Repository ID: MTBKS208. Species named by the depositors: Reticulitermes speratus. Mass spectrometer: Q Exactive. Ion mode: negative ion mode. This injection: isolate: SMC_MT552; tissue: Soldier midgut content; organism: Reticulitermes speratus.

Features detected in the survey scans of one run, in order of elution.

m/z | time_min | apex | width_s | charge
493.820 | 3.64 | 2.2e4 | 50 | -
488.878 | 3.64 | 1.8e4 | 36 | -
457.783 | 3.64 | 1.6e4 | 34 | -
379.936 | 3.64 | 1.5e4 | 50 | -
401.882 | 3.64 | 1.4e4 | 22 | -
462.878 | 3.67 | 2.4e4 | 31 | -
389.908 | 3.67 | 2.1e4 | 23 | -
330.899 | 3.67 | 1.9e4 | 22 | -
525.770 | 3.67 | 1.4e4 | 11 | -
538.801 | 3.70 | 1.5e4 | 14 | -
408.844 | 3.70 | 1.3e4 | 22 | -
258.959 | 3.73 | 3.7e4 | 418 | -
396.909 | 3.73 | 1.6e4 | 32 | -
449.863 | 3.73 | 1.4e4 | 16 | -
495.844 | 3.73 | 1.4e4 | 30 | -
455.786 | 3.79 | 2.6e4 | 159 | -
485.839 | 3.79 | 1.9e4 | 12 | -
536.804 | 3.79 | 1.9e4 | 28 | -
421.842 | 3.79 | 1.8e4 | 30 | -
472.905 | 3.79 | 1.6e4 | 32 | -
277.144 | 3.79 | 1.5e4 | 34 | -
382.940 | 3.79 | 1.4e4 | 33 | -
484.833 | 3.82 | 1.8e4 | 16 | -
295.915 | 3.82 | 1.5e4 | 29 | -
279.857 | 3.82 | 1.5e4 | 20 | -
321.872 | 3.82 | 1.4e4 | 18 | -
556.815 | 3.84 | 2.1e4 | 49 | -
444.888 | 3.84 | 1.9e4 | 59 | -
359.973 | 3.84 | 1.7e4 | 36 | -
329.866 | 3.84 | 1.7e4 | 61 | -
529.803 | 3.84 | 1.6e4 | 18 | -
317.848 | 3.84 | 1.6e4 | 84 | -
348.955 | 3.84 | 1.6e4 | 79 | -
294.954 | 3.84 | 1.6e4 | 31 | -
278.987 | 3.84 | 1.4e4 | 34 | -
446.832 | 3.84 | 1.4e4 | 16 | -
385.834 | 3.87 | 3.1e4 | 23 | -
396.890 | 3.87 | 3.0e4 | 110 | -
298.914 | 3.87 | 2.1e4 | 71 | -
508.797 | 3.87 | 2.1e4 | 19 | -
408.956 | 3.87 | 1.5e4 | 7 | -
240.903 | 3.87 | 1.4e4 | 15 | -
297.827 | 3.91 | 1.8e4 | 56 | -
491.823 | 3.91 | 1.6e4 | 32 | -
241.882 | 3.91 | 1.3e4 | 32 | -
340.855 | 3.93 | 2.8e4 | 42 | -
382.885 | 3.93 | 2.2e4 | 178 | -
379.137 | 3.93 | 1.6e4 | 21 | -
408.894 | 3.93 | 1.4e4 | 17 | -
291.029 | 3.93 | 1.3e4 | 20 | -
275.879 | 3.97 | 3.9e4 | 100 | -
340.836 | 3.97 | 1.7e4 | 29 | -
396.837 | 3.97 | 1.5e4 | 10 | -
441.835 | 3.97 | 1.4e4 | 19 | -
221.988 | 3.99 | 2.4e4 | 47 | -
476.830 | 3.99 | 2.3e4 | 11 | -
398.838 | 3.99 | 2.0e4 | 50 | -
519.830 | 3.99 | 1.8e4 | 18 | -
284.950 | 3.99 | 1.7e4 | 87 | -
441.913 | 3.99 | 1.6e4 | 9 | -
320.907 | 3.99 | 1.5e4 | 18 | -
326.830 | 3.99 | 1.5e4 | 13 | -
383.879 | 3.99 | 1.4e4 | 23 | -
406.846 | 4.03 | 3.8e4 | 63 | -
262.015 | 4.03 | 1.7e4 | 33 | -
318.907 | 4.03 | 1.5e4 | 18 | -
232.897 | 4.03 | 1.5e4 | 39 | -
388.841 | 4.03 | 1.4e4 | 13 | -
260.983 | 4.03 | 1.3e4 | 11 | -
462.879 | 4.06 | 1.9e4 | 10 | -
465.819 | 4.06 | 1.8e4 | 27 | -
377.908 | 4.06 | 1.8e4 | 69 | -
306.945 | 4.06 | 1.8e4 | 146 | -
353.864 | 4.06 | 1.7e4 | 22 | -
426.908 | 4.06 | 1.7e4 | 14 | -
480.989 | 4.06 | 1.7e4 | 29 | -
386.841 | 4.06 | 1.5e4 | 7 | -
539.821 | 4.09 | 2.1e4 | 15 | -
490.807 | 4.09 | 2.0e4 | 33 | -
257.913 | 4.09 | 1.8e4 | 28 | -
277.144 | 4.09 | 1.4e4 | 23 | -
306.908 | 4.09 | 1.3e4 | 14 | -
521.213 | 4.12 | 2.0e4 | 42 | -
362.864 | 4.12 | 1.6e4 | 18 | -
318.894 | 4.12 | 1.5e4 | 58 | -
392.892 | 4.12 | 1.5e4 | 12 | -
325.833 | 4.15 | 1.8e4 | 15 | -
359.973 | 4.15 | 1.7e4 | 41 | -
591.761 | 4.15 | 1.5e4 | 9 | -
391.873 | 4.15 | 1.5e4 | 42 | -
384.861 | 4.15 | 1.3e4 | 22 | -
484.789 | 4.18 | 2.7e4 | 60 | -
494.820 | 4.18 | 2.6e4 | 33 | -
374.846 | 4.18 | 2.1e4 | 31 | -
492.821 | 4.18 | 1.8e4 | 77 | -
412.882 | 4.18 | 1.6e4 | 10 | -
453.786 | 4.18 | 1.4e4 | 29 | -
403.849 | 4.20 | 2.4e4 | 110 | -
334.879 | 4.20 | 1.4e4 | 22 | -
279.857 | 4.23 | 1.6e4 | 36 | -
